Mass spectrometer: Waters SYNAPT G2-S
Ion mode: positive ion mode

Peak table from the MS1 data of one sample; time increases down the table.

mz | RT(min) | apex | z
334.063 | 12.84 | 3.7e2 | -
130.065 | 12.84 | 2.6e2 | -
612.179 | 12.84 | 2.1e2 | -
207.031 | 12.84 | 2.0e2 | -
248.134 | 12.84 | 1.5e2 | -
190.098 | 12.84 | 1.3e2 | -
156.077 | 12.90 | 1.2e3 | -
230.248 | 12.90 | 4.1e2 | -
684.203 | 12.90 | 3.1e2 | -
402.357 | 12.90 | 2.5e2 | -
151.123 | 12.90 | 2.5e2 | -
215.089 | 12.90 | 2.5e2 | -
164.119 | 12.90 | 2.2e2 | -
817.659 | 12.90 | 2.2e2 | -
149.082 | 12.90 | 2.0e2 | -
224.209 | 12.90 | 1.7e2 | -
229.086 | 12.95 | 5.1e2 | -
361.147 | 12.95 | 3.8e2 | -
210.157 | 12.95 | 3.2e2 | -
233.078 | 12.95 | 3.2e2 | -
761.580 | 12.95 | 2.4e2 | -
201.111 | 12.95 | 2.0e2 | -
166.109 | 12.95 | 1.8e2 | -
435.167 | 12.95 | 1.7e2 | -
247.117 | 13.03 | 2.3e2 | -
381.105 | 13.03 | 2.2e2 | -
194.128 | 13.03 | 2.2e2 | -
133.077 | 13.03 | 1.6e2 | -
236.168 | 13.08 | 2.8e2 | -
237.110 | 13.08 | 2.2e2 | -
216.923 | 13.16 | 3.4e2 | -
802.784 | 13.16 | 2.8e2 | -
175.133 | 13.16 | 2.5e2 | -
373.221 | 13.16 | 2.2e2 | -
313.234 | 13.16 | 2.2e2 | -
124.923 | 13.16 | 1.9e2 | -
845.707 | 13.16 | 1.3e2 | -
745.589 | 13.16 | 1.2e2 | -
122.924 | 13.22 | 1.1e3 | -
462.859 | 13.22 | 9.8e2 | -
394.872 | 13.22 | 9.5e2 | -
106.951 | 13.22 | 7.7e2 | -
213.114 | 13.22 | 7.4e2 | -
174.938 | 13.22 | 7.2e2 | -
582.862 | 13.22 | 6.3e2 | -
232.896 | 13.22 | 5.2e2 | -
598.833 | 13.22 | 5.2e2 | -
248.870 | 13.22 | 4.7e2 | -
384.844 | 13.22 | 4.6e2 | -
310.912 | 13.22 | 4.1e2 | -
234.893 | 13.22 | 3.3e2 | -
656.789 | 13.22 | 3.3e2 | -
640.817 | 13.22 | 3.2e2 | -
112.895 | 13.22 | 3.1e2 | -
761.561 | 13.22 | 2.8e2 | -
178.122 | 13.22 | 2.2e2 | -
395.888 | 13.22 | 2.0e2 | -
194.118 | 13.30 | 1.0e3 | -
786.821 | 13.30 | 8.9e2 | -
566.884 | 13.30 | 7.5e2 | -
158.096 | 13.30 | 6.8e2 | -
702.862 | 13.30 | 6.4e2 | -
530.848 | 13.30 | 5.6e2 | -
368.870 | 13.30 | 4.1e2 | -
844.780 | 13.30 | 3.8e2 | -
290.075 | 13.30 | 3.4e2 | -
352.898 | 13.30 | 3.4e2 | -
225.042 | 13.30 | 3.1e2 | -
708.806 | 13.30 | 2.9e2 | -
237.183 | 13.30 | 2.8e2 | -
134.070 | 13.30 | 2.3e2 | -
488.872 | 13.30 | 1.8e2 | -
165.113 | 13.35 | 1.3e3 | -
121.039 | 13.35 | 1.1e3 | -
146.980 | 13.35 | 7.4e2 | -
292.071 | 13.35 | 1.7e2 | -
104.955 | 13.41 | 1.2e3 | -
145.981 | 13.41 | 6.4e2 | -
174.090 | 13.41 | 3.0e2 | -
133.063 | 13.49 | 1.1e3 | -
184.884 | 13.49 | 1.1e3 | -
110.009 | 13.49 | 9.1e2 | -
125.963 | 13.49 | 7.5e2 | -
230.144 | 13.49 | 7.3e2 | -
258.862 | 13.49 | 7.3e2 | -
156.889 | 13.49 | 5.9e2 | -
197.916 | 13.49 | 5.2e2 | -
184.964 | 13.49 | 4.3e2 | -
334.065 | 13.49 | 3.2e2 | -
118.065 | 13.49 | 2.8e2 | -
114.964 | 13.55 | 7.9e2 | -
213.888 | 13.55 | 5.5e2 | -
226.155 | 13.55 | 5.2e2 | -
112.978 | 13.55 | 3.3e2 | -
193.930 | 13.55 | 3.1e2 | -
154.989 | 13.55 | 2.5e2 | -
111.968 | 13.63 | 1.0e3 | -
258.886 | 13.63 | 7.9e2 | -
102.013 | 13.63 | 7.3e2 | -
139.964 | 13.63 | 6.5e2 | -
413.262 | 13.63 | 5.5e2 | -
138.959 | 13.63 | 5.1e2 | -
137.947 | 13.63 | 4.6e2 | -
127.980 | 13.63 | 3.8e2 | -
237.864 | 13.63 | 3.6e2 | -
185.927 | 13.63 | 3.4e2 | -
217.860 | 13.63 | 3.0e2 | -
104.009 | 13.63 | 2.8e2 | -
173.870 | 13.63 | 2.0e2 | -
247.892 | 13.68 | 1.2e3 | -
275.888 | 13.68 | 1.1e3 | -
201.887 | 13.68 | 9.5e2 | -
135.992 | 13.68 | 9.2e2 | -
276.883 | 13.68 | 6.0e2 | -
136.462 | 13.68 | 5.7e2 | -
115.978 | 13.68 | 5.7e2 | -
172.862 | 13.68 | 5.3e2 | -
188.938 | 13.68 | 3.9e2 | -
183.958 | 13.68 | 3.7e2 | -
185.893 | 13.68 | 3.6e2 | -
192.931 | 13.68 | 3.3e2 | -
173.930 | 13.68 | 2.7e2 | -
127.458 | 13.68 | 2.6e2 | -
265.864 | 13.68 | 2.4e2 | -
128.950 | 13.68 | 1.8e2 | -
153.918 | 13.68 | 1.5e2 | -
226.394 | 13.68 | 1.4e2 | -
145.929 | 13.76 | 7.6e2 | -
149.954 | 13.76 | 6.8e2 | -
219.898 | 13.76 | 6.1e2 | -
186.957 | 13.76 | 5.1e2 | -
138.972 | 13.76 | 4.9e2 | -
453.783 | 13.76 | 4.8e2 | -
124.976 | 13.76 | 4.8e2 | -
191.931 | 13.76 | 4.4e2 | -
255.945 | 13.76 | 4.2e2 | -
325.870 | 13.76 | 4.0e2 | -
140.971 | 13.76 | 3.9e2 | -
155.958 | 13.76 | 3.6e2 | -
396.791 | 13.76 | 3.5e2 | -
408.787 | 13.76 | 2.9e2 | -
125.964 | 13.76 | 2.6e2 | -
261.908 | 13.76 | 2.6e2 | -
291.863 | 13.76 | 2.3e2 | -
210.408 | 13.76 | 2.0e2 | -
392.813 | 13.82 | 1.0e3 | -
116.951 | 13.82 | 9.3e2 | -
303.883 | 13.82 | 8.8e2 | -
222.959 | 13.82 | 7.8e2 | -
234.862 | 13.82 | 7.4e2 | -
160.964 | 13.82 | 6.4e2 | -
279.864 | 13.82 | 6.3e2 | -
218.867 | 13.82 | 6.0e2 | -
411.756 | 13.82 | 5.9e2 | -
210.939 | 13.82 | 4.1e2 | -
219.929 | 13.82 | 3.9e2 | -
196.410 | 13.82 | 3.8e2 | -
238.938 | 13.82 | 3.3e2 | -
160.954 | 13.82 | 3.2e2 | -
293.854 | 13.82 | 3.0e2 | -
297.876 | 13.82 | 2.9e2 | -
166.933 | 13.82 | 2.9e2 | -
260.886 | 13.82 | 2.6e2 | -
227.939 | 13.82 | 2.5e2 | -
280.868 | 13.82 | 2.5e2 | -
129.955 | 13.82 | 2.4e2 | -
178.908 | 13.82 | 1.9e2 | -
202.961 | 13.82 | 1.9e2 | -
339.830 | 13.82 | 1.4e2 | -
307.859 | 13.87 | 7.2e2 | -
322.889 | 13.87 | 4.9e2 | -
246.861 | 13.87 | 4.7e2 | -
138.963 | 13.87 | 4.6e2 | -
131.962 | 13.87 | 4.2e2 | -
192.922 | 13.87 | 4.0e2 | -
193.945 | 13.87 | 3.7e2 | -
321.887 | 13.87 | 2.6e2 | -
220.111 | 13.87 | 2.5e2 | -
216.934 | 13.87 | 2.2e2 | -
135.946 | 13.87 | 2.1e2 | -
244.901 | 13.87 | 2.0e2 | -
294.892 | 13.87 | 1.7e2 | -
115.939 | 13.87 | 1.6e2 | -
177.967 | 13.95 | 6.2e2 | -
250.954 | 13.95 | 5.3e2 | -
260.861 | 13.95 | 3.0e2 | -
197.901 | 13.95 | 2.6e2 | -
156.965 | 13.95 | 1.8e2 | -
149.927 | 14.01 | 3.3e2 | -
234.943 | 14.01 | 3.2e2 | -
210.928 | 14.01 | 2.9e2 | -
130.009 | 14.01 | 2.3e2 | -
168.917 | 14.01 | 1.8e2 | -
301.142 | 14.01 | 1.7e2 | -
409.761 | 14.01 | 1.6e2 | -
128.986 | 14.01 | 1.5e2 | -
111.010 | 14.01 | 1.3e2 | -
287.919 | 14.09 | 2.9e2 | -
153.911 | 14.09 | 2.4e2 | -
264.933 | 14.09 | 1.9e2 | -
112.981 | 14.09 | 1.5e2 | -
173.978 | 14.14 | 5.1e2 | -
174.938 | 14.14 | 2.0e2 | -
245.111 | 14.14 | 1.6e2 | -
182.933 | 14.14 | 1.5e2 | -
180.918 | 14.14 | 1.2e2 | -
114.960 | 14.22 | 4.1e2 | -
234.920 | 14.22 | 1.9e2 | -
232.985 | 14.22 | 1.8e2 | -
194.938 | 14.22 | 1.7e2 | -
193.950 | 14.22 | 1.7e2 | -
243.899 | 14.22 | 1.6e2 | -
136.075 | 14.22 | 1.2e2 | -
201.956 | 14.28 | 4.2e2 | -
299.157 | 14.28 | 2.8e2 | -
279.154 | 14.28 | 1.9e2 | -
249.220 | 14.28 | 1.6e2 | -
181.086 | 14.28 | 1.2e2 | -
207.110 | 14.34 | 1.7e2 | -
236.172 | 14.34 | 1.5e2 | -
177.090 | 14.34 | 1.0e2 | -
385.837 | 14.41 | 2.4e2 | -
211.926 | 14.41 | 2.3e2 | -
229.089 | 14.41 | 2.0e2 | -
123.056 | 14.41 | 1.6e2 | -
313.845 | 14.41 | 1.2e2 | -
131.963 | 14.47 | 4.0e2 | -
142.932 | 14.47 | 1.8e2 | -
155.962 | 14.47 | 1.4e2 | -
165.090 | 14.55 | 1.2e2 | -
130.977 | 14.60 | 2.1e2 | -
127.978 | 14.60 | 2.0e2 | -
